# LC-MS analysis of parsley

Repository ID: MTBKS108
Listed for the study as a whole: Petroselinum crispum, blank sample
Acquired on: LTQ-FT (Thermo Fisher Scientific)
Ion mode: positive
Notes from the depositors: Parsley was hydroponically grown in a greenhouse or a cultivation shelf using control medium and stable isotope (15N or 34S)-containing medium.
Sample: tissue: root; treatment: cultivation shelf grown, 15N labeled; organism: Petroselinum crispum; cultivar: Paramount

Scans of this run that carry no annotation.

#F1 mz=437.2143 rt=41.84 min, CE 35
strong (>30%): 135.109 137.039 383.111 391.077 401.165 419.227
medium (5-30%): 211.252 231.046 248.957 264.996 273.928 275.214 365.125 372.161 384.242 392.113 393.111 402.028
weak (<5%): 160.848 219.169 243.059 246.810 263.316 279.149 283.193 285.164 307.189 351.368 359.149 373.181 395.346 396.206 418.435 422.121 424.674 427.502

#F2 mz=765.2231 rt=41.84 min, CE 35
strong (>30%): 311.162 312.359 323.257 335.028 377.431 441.433 527.292 542.415 554.352 560.530 605.125 616.384 617.177 634.492 635.419 637.100 641.148 686.317 715.695 719.531 737.077 748.586 749.337 755.239
medium (5-30%): 218.867 307.167 325.293 353.173 396.418 525.150 550.923 569.480 621.553 689.770 731.440 757.498

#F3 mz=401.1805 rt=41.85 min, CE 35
strong (>30%): 239.071 383.190
medium (5-30%): 291.243 325.227 336.146 338.304 347.269 365.125 392.308
weak (<5%): 131.097 229.953 273.087 329.091 339.196 346.170

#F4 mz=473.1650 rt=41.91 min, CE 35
strong (>30%): 265.181 427.146 429.238
medium (5-30%): 219.070 243.028 260.893 267.123 311.255 321.036 369.136 387.185 413.112 426.478 428.394 454.272 455.182
weak (<5%): 174.924 191.038 207.147 216.979 221.028 225.221 231.086 233.146 251.312 277.079 282.865 309.127 319.988 329.250 339.186 343.222 349.297 353.151 411.253 437.165

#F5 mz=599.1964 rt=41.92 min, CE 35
strong (>30%): 563.243 581.152
medium (5-30%): 461.163 479.065 527.087 545.176 564.253 582.274
weak (<5%): 419.258 462.197 485.254 515.148

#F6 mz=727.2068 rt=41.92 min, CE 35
strong (>30%): 271.116 433.208 565.180
medium (5-30%): 403.287
weak (<5%): 708.514

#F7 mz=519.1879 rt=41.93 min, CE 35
strong (>30%): 339.263 357.254 501.254
medium (5-30%): 161.034 181.992 182.976 187.092 195.097 215.054 271.124 285.317 307.166 309.309 311.331 323.198 324.318 327.184 335.344 351.223 356.309 387.149 389.203 397.420 413.653 442.339 453.911 471.233 473.381 475.536 500.296 509.932
weak (<5%): 278.949 325.255 329.216 377.289 483.390

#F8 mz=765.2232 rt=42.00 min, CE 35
strong (>30%): 311.105 323.277 535.200 541.247 559.051 589.451 633.365 735.194 747.308
medium (5-30%): 235.114 251.209 260.297 277.024 309.075 340.862 356.987 448.777 460.362 465.442 467.741 487.587 523.146 544.793 549.559 571.494 583.913 617.396 625.638 632.419 651.918 658.555 677.254 691.973 699.966 729.329 744.155

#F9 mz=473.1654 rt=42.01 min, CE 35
strong (>30%): 251.113 265.116 427.151 429.034
medium (5-30%): 219.177 221.006 225.064 260.877 310.997 320.945 387.178 413.315 426.357 454.403 455.236
weak (<5%): 175.023 191.030 207.150 233.239 267.100 299.173 309.204 341.266 353.038 369.095 407.215 408.366 411.466 425.403 436.751 463.234

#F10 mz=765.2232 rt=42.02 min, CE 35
strong (>30%): 589.474
medium (5-30%): 291.221 312.327 323.181 336.721 347.175 403.171 419.794 436.333 442.488 478.440 494.268 511.049 527.528 560.471 590.389 592.259 611.090 616.220 635.527 637.670 648.462 680.374 685.462 690.691 702.565 721.973 722.702 729.544 735.708 744.534 747.732 748.591 753.301 756.746 757.887

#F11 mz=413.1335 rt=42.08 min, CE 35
strong (>30%): 395.172
weak (<5%): 351.206 377.111

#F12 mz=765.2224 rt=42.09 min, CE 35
strong (>30%): 747.371
medium (5-30%): 248.151 276.939 323.273 324.951 365.199 374.775 377.394 435.184 467.185 495.247 519.082 523.260 527.421 529.194 541.314 554.486 558.910 559.620 570.466 589.253 603.488 633.523 635.352 637.953 679.452 685.105 688.488 689.636 700.544 718.842 721.595 728.329 735.030 744.236 755.820

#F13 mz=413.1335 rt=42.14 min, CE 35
strong (>30%): 395.205
weak (<5%): 351.136 377.338

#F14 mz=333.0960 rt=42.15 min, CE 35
strong (>30%): 154.992 315.188
medium (5-30%): 126.980 161.005 177.062 195.106 283.156
weak (<5%): 138.997 179.102 192.973

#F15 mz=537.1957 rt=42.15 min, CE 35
strong (>30%): 329.048 357.358 462.908 491.115 518.484 519.235 528.477
medium (5-30%): 234.154 249.046 254.981 288.715 290.907 316.927 330.207 330.956 353.309 355.176 361.382 371.053 373.251 379.285 389.443 405.099 407.154 415.283 431.798 439.352 460.780 471.780 477.477 493.431 496.062 500.010 501.221 507.099 521.679

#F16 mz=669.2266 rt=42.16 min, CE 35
strong (>30%): 251.170 383.179 515.324 570.211 651.294
medium (5-30%): 227.183 303.260 320.780 365.180 382.260 400.049 400.835 493.451 497.426 498.144 507.279 509.331 520.720 521.383 529.436 533.124 535.170 539.443 547.433 578.488 586.031 588.395 607.622 615.479 616.568 633.156 637.415 639.522 648.119 650.386 660.117

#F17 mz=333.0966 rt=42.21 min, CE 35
strong (>30%): 155.038 315.108
medium (5-30%): 127.065 139.037 161.013 177.008 195.022 283.153
weak (<5%): 179.030 193.099

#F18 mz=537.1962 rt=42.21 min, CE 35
strong (>30%): 329.215 491.008 519.145
medium (5-30%): 331.377 357.341 359.396 379.300 397.187 397.994 401.252 402.741 407.405 417.097 419.514 431.435 436.286 439.277 447.301 449.423 454.045 470.669 472.331 493.317 501.275 515.507 516.521 528.420
weak (<5%): 281.321 300.810 333.224 339.251 369.296 383.257 392.199 425.172 445.386

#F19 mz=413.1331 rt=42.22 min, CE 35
strong (>30%): 395.184
medium (5-30%): 351.213
weak (<5%): 377.260

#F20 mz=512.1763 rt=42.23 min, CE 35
strong (>30%): 333.152
medium (5-30%): 334.139 495.298
weak (<5%): 154.977 315.205 449.189 494.464

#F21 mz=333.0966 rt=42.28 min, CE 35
strong (>30%): 154.978 315.078
medium (5-30%): 126.973 160.973 177.027 195.104 283.108
weak (<5%): 139.121 178.886 297.191

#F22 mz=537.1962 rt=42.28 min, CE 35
strong (>30%): 329.088 491.322 518.858
medium (5-30%): 374.979 397.096 405.245 415.189 472.015 490.653 493.375 500.610 501.384 514.093 519.497 528.162
weak (<5%): 231.206 235.245 254.192 256.302 265.240 301.297 308.968 330.072 348.998 357.133 360.249 386.236 395.958 404.292 410.069 413.379 417.146 448.398 463.561 476.872 477.703

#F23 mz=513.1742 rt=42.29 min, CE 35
strong (>30%): 333.083
medium (5-30%): 334.161
weak (<5%): 495.378

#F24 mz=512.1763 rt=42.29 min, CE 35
strong (>30%): 333.163
weak (<5%): 155.102 315.282 494.580

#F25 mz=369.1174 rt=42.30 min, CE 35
strong (>30%): 176.999
medium (5-30%): 145.013
weak (<5%): 327.367 350.422 351.233

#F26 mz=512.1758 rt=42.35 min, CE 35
strong (>30%): 333.174
weak (<5%): 155.048 494.466

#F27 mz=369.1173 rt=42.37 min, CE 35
strong (>30%): 177.020
medium (5-30%): 351.270
weak (<5%): 145.070 193.112 333.274

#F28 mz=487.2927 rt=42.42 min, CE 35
strong (>30%): 469.357
medium (5-30%): 423.352 451.474
weak (<5%): 369.275 425.441 441.491

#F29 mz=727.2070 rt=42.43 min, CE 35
strong (>30%): 271.084 433.157 565.187 566.263
medium (5-30%): 272.194 434.217 709.419
weak (<5%): 313.290 314.232 403.228 404.240 595.114 710.452

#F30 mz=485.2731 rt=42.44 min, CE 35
strong (>30%): 467.351
medium (5-30%): 335.221 353.370 391.345 397.473 448.831 449.432 466.558 468.491
weak (<5%): 305.201 307.121 333.273 355.221 396.870 410.309 411.098 420.226 421.216 438.336 439.310 441.239 475.332 475.933

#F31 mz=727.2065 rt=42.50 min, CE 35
strong (>30%): 271.187 433.249 565.240
medium (5-30%): 313.033 403.259 709.316
weak (<5%): 419.469 505.440 595.008 613.262 708.274

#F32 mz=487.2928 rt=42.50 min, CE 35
strong (>30%): 469.382
medium (5-30%): 423.395 451.402
weak (<5%): 369.212 425.506

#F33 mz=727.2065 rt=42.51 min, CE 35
strong (>30%): 271.067 433.133 565.212 566.274
medium (5-30%): 272.127 434.256 579.354 709.444
weak (<5%): 314.131 325.365 396.223 403.240 475.142 559.487 588.846 597.479 656.082 683.143 691.334 692.679

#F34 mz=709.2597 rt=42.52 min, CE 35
strong (>30%): 251.108 545.197
medium (5-30%): 250.294 289.250 365.228 382.391 383.128 544.276 546.222 547.347 677.447 690.195 691.377
weak (<5%): 321.136 333.231 347.213 509.458 529.349 560.944 576.653 577.448 587.570 598.840 649.369 665.241 673.422 676.517

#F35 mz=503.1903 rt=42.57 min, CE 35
strong (>30%): 311.162 323.245
medium (5-30%): 160.977 175.117 291.146 341.134 485.294
weak (<5%): 179.115 187.118 217.052 279.147 371.211 415.233

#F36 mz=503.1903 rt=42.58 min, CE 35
strong (>30%): 312.284 323.316 324.163
medium (5-30%): 160.988 162.118 175.069 176.082 311.182 341.155 342.261 371.279 415.364 485.268 486.226
weak (<5%): 178.903 187.012 187.982 291.240 292.316 309.033 335.180 439.174 457.814 458.422 462.293 474.222

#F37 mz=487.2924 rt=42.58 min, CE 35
strong (>30%): 469.343
medium (5-30%): 423.341 451.403
weak (<5%): 369.384 407.427

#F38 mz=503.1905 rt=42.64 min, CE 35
strong (>30%): 311.165 323.169
medium (5-30%): 160.980 175.111 291.243 341.076 485.338
weak (<5%): 179.058 187.014 216.996 279.159

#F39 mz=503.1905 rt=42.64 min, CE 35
strong (>30%): 312.241 323.265 324.280
medium (5-30%): 161.094 162.201 175.205 187.047 292.251 311.279 341.211 342.234 485.474 486.265 495.218
weak (<5%): 176.148 179.076 217.154 251.094 279.224 371.270 372.354 415.275 420.432 438.711 439.743

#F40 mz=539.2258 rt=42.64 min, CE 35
strong (>30%): 341.074 503.091
medium (5-30%): 311.170 323.143 358.906 502.439 504.087
weak (<5%): 193.147 279.205 312.287 329.110 342.172 360.006 408.190
